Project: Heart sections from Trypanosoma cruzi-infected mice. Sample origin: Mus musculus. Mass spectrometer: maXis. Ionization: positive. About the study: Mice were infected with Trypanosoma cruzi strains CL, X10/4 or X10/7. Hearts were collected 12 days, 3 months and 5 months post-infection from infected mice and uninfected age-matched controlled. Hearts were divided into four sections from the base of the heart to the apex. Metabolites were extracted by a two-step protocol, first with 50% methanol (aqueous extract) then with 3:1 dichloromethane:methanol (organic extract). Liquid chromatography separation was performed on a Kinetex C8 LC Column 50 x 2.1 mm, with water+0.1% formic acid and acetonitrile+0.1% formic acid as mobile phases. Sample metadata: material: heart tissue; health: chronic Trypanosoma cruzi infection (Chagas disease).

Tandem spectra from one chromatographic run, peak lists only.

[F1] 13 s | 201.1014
90.9472 100
107.9513 26
108.9613 23
114.9724 55
128.9524 16
135.9405 43
137.9631 30
146.9616 23
153.9519 21
176.9843 15

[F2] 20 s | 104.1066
100.0244 11
104.1052 100

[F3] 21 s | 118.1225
100.1114 86
118.1225 100

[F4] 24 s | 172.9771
84.9591 100
105.9360 31
108.9158 34
114.9709 86
118.9221 25
118.9434 40
119.9533 25
128.9499 45
136.9579 37
146.9583 30

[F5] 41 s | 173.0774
78.9925 11
84.9602 100
85.9444 9
95.0104 9
126.9225 9
135.9472 12
136.9317 11
136.9571 16
149.9437 9
149.9612 10

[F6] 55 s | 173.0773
84.9586 100
85.9649 9
102.9700 18
113.9635 7
122.0218 9
128.9220 11
138.9909 16
141.9449 10
147.0590 9
173.0809 10

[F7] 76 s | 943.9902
140.9992 10
189.0212 10
370.1513 14
401.0235 11
414.7263 10
484.9257 11
671.8284 12
782.7093 10
872.0802 11
943.9958 100

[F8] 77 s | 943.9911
251.0254 9
315.8730 16
369.8615 7
494.2417 10
499.8827 7
528.8823 7
551.9703 16
726.6650 9
730.6155 10
943.9898 100

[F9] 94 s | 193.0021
84.9590 100
90.9458 33
92.0611 17
100.9905 27
107.0505 17
135.0433 42
153.9652 18
164.9835 18
169.9875 19
183.0212 21

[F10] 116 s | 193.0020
84.9602 61
90.9475 26
91.0558 25
95.0886 19
100.9906 30
107.0492 57
108.9590 30
120.9769 23
122.9985 19
135.0449 100

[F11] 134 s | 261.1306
85.0298 17
93.0560 14
97.0640 19
109.0635 15
119.0882 15
135.0813 15
184.0717 17
185.0009 16
189.0890 15
261.1292 100

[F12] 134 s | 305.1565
84.0808 13
98.9847 8
100.0749 9
127.0371 10
135.0382 19
163.0360 13
169.0215 11
208.0649 11
230.1529 9
305.1583 100

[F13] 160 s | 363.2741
75.0251 9
121.0132 12
123.0823 8
135.0819 7
137.0084 27
153.0035 20
155.0197 34
156.9985 19
171.0137 100
363.2758 9

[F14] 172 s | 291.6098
79.0530 82
91.0527 83
129.0714 56
140.9836 100
149.0119 36
155.0017 42
168.9947 45
173.9263 37
184.0755 90
213.9520 41

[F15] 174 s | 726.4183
86.0963 22
124.9995 21
184.0733 100
185.0762 4

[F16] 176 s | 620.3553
86.0960 43
98.9843 6
125.0002 41
146.9834 5
184.0735 100
185.0767 6
620.3560 5

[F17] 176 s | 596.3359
86.0962 36
124.9996 34
184.0735 100
185.0769 4
596.3353 8

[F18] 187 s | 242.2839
81.0707 13
91.0554 9
117.9815 10
128.0357 6
129.0469 6
146.0487 13
186.1095 6
199.0881 6
201.1628 9
242.2857 100

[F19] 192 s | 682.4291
81.0334 5
86.0960 26
125.0001 19
184.0729 100
185.0756 7
503.3710 8

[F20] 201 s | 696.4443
86.0958 23
124.9991 21
184.0732 100
185.0764 5
646.4063 4

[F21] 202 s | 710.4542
86.0960 25
124.9995 19
184.0728 100
185.0769 5

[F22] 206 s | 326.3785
109.0237 2
184.2066 4
186.2224 33
187.2260 3
326.3799 100

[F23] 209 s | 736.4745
86.0962 28
124.9995 17
184.0730 100
185.0751 5

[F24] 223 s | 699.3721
86.0961 27
95.0844 4
124.9993 29
184.0737 100
185.0757 6
439.3440 15
440.3470 6

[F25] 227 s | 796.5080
86.0960 23
124.9994 13
184.0732 100
185.0768 7

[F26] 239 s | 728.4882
86.0961 31
124.9993 21
184.0735 100
185.0763 5
728.4865 5

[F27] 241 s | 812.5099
86.0961 17
124.9993 15
184.0735 100
185.0761 5

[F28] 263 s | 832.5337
86.0962 23
124.9993 14
184.0734 100
185.0772 5

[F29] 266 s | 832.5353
86.0961 19
125.0001 18
184.0734 100
185.0776 5

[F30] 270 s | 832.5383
86.0965 18
124.9998 17
184.0734 100

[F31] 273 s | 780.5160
86.0964 27
124.9988 18
184.0730 100
185.0766 12

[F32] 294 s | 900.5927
86.0960 18
124.9992 10
184.0731 100
185.0756 6

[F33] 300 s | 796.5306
86.0962 20
124.9998 16
184.0733 100
185.0771 5

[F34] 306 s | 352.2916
81.0695 16
82.0637 42
86.0950 36
88.0731 11
98.9844 17
124.9994 57
143.0114 11
184.0729 100
185.0791 11
264.2701 47

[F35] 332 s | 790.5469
86.0963 19
124.9995 17
184.0733 100
185.0758 6
649.5190 9
650.5212 5

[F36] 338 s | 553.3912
98.9818 9
263.1974 12
298.2705 5
298.3461 7
312.1751 7
313.1801 91
314.1822 18
315.1832 15
342.3081 5
553.3930 100

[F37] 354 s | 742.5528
81.0703 4
86.0961 26
124.9993 19
184.0728 100
185.0758 7
601.5188 8
602.5220 4

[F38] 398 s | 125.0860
81.0515 43
83.0599 66
84.0561 32
125.0829 100

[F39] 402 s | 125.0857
79.0542 27
81.0520 37
83.0609 23
106.9004 20
107.0632 48
108.0628 27
125.0838 100

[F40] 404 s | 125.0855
83.0590 61
84.0448 31
84.0579 24
92.9496 14
125.0885 100

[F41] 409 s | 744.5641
86.0961 22
124.9993 18
184.0732 100
185.0766 5
603.5349 7

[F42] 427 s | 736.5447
75.0993 33
86.0960 18
124.9994 12
184.0732 100
327.0759 10
383.1368 9
384.1445 8
439.2019 14
495.2638 10
736.5411 20

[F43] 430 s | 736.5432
75.1002 23
86.0962 33
184.0732 100
327.0774 14
383.1416 19
384.1490 8
439.2042 12
495.2672 23
607.3855 10
736.5479 18

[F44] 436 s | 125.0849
81.0523 21
83.0592 26
84.0545 14
84.0658 10
94.9780 14
107.0603 55
125.0832 100

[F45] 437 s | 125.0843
83.0607 55
84.0394 11
84.0631 19
107.0613 11
125.0842 100

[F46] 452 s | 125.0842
83.0606 77
84.0608 33
96.0685 9
97.0449 12
107.0573 60
116.9725 9
125.0810 100

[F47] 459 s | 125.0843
81.0524 15
83.0603 98
84.0499 26
92.0564 10
107.0583 75
123.0738 29
125.0836 100

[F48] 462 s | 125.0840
82.0526 5
83.0603 81
84.0573 38
97.0742 24
107.0580 19
125.0839 100

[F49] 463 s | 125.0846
82.0582 7
83.0594 100
84.0418 14
84.0528 12
100.9471 6
106.0685 6
107.0604 41
111.0517 7
125.0852 86

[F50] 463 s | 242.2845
85.1022 4
95.0061 10
129.0486 6
133.1005 5
147.0464 8
184.0741 6
201.1476 5
242.2849 100

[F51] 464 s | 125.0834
83.0595 100
84.0590 7
107.0363 4
107.0609 12
125.0865 36

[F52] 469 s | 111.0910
96.0631 11
97.0117 18
101.9460 10
105.0525 20
106.0144 100
111.0875 44

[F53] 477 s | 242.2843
77.0061 9
88.0742 8
105.0718 8
130.0504 8
145.0454 15
174.1080 8
188.1195 8
198.0470 7
219.0359 7
242.2865 100

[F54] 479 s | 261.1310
108.0778 11
109.0255 10
124.0502 8
160.0508 10
186.1054 7
187.1191 9
218.1488 7
234.1096 4
261.1324 100

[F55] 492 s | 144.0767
76.0210 5
85.0374 16
87.0936 5
101.0722 5
116.9697 6
121.9656 100
131.9621 18

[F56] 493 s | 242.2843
81.0464 5
105.0350 9
117.0550 6
123.0780 6
129.0471 44
148.0868 6
154.0621 5
164.1078 8
223.1612 5
242.2874 100

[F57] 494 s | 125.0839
80.0475 9
82.0621 5
83.0601 100
84.0528 23
97.0489 5
125.0839 45

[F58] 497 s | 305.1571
102.0550 22
161.0881 13
189.1456 17
206.1796 5
211.1086 11
303.1437 42
303.2553 9
305.1599 100

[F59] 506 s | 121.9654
78.0323 20
79.0543 19
80.9126 12
83.0605 33
95.0712 16
96.0434 33
103.9559 12
105.0677 16
121.9679 100

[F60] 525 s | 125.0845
83.0591 100
84.0614 35
98.0606 17
98.0709 19
106.9023 11
107.0438 22
115.9606 31
116.9674 21

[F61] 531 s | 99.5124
75.9415 4
76.9915 8
88.0037 19
88.9993 6
92.9470 19
97.0100 100
98.0073 5

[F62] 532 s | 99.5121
74.9362 5
84.9452 4
87.0044 14
88.0072 28
92.9477 19
93.0043 6
94.9443 5
96.0057 6
97.0086 100
98.0062 17

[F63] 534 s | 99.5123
74.9375 10
87.0057 12
87.9997 15
92.9456 16
96.0071 7
97.0081 100
98.0085 16

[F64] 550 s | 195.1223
85.9494 8
91.9482 10
107.0487 46
109.1019 8
124.9597 6
127.9816 11
135.0446 100
144.9707 7
147.9486 6
161.0887 7

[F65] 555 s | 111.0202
87.0036 100
87.0986 9
88.0056 63
90.9479 13
91.0543 9
96.0090 60
97.0103 86
100.0101 9
105.0128 17
106.0143 32

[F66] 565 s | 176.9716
74.9528 13
75.0010 14
90.9469 100
91.0529 25
113.9632 15
114.9726 19
126.9736 14
130.9627 15
131.9729 13
149.0132 17

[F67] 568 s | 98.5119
74.9342 10
81.9266 9
82.9971 8
87.0037 100
87.0745 12
90.9477 51
93.0046 13
96.0090 49
97.0087 10

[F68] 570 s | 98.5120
74.9362 9
77.9971 11
83.9994 12
87.0032 100
90.9464 29
92.0113 8
96.0091 90

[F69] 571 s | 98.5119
83.0843 19
84.0027 69
84.9487 20
87.0029 84
87.9621 18
89.9511 21
90.9492 38
93.0058 14
95.0041 27
96.0089 100

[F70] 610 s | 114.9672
90.9470 100
100.9450 29
108.9578 62
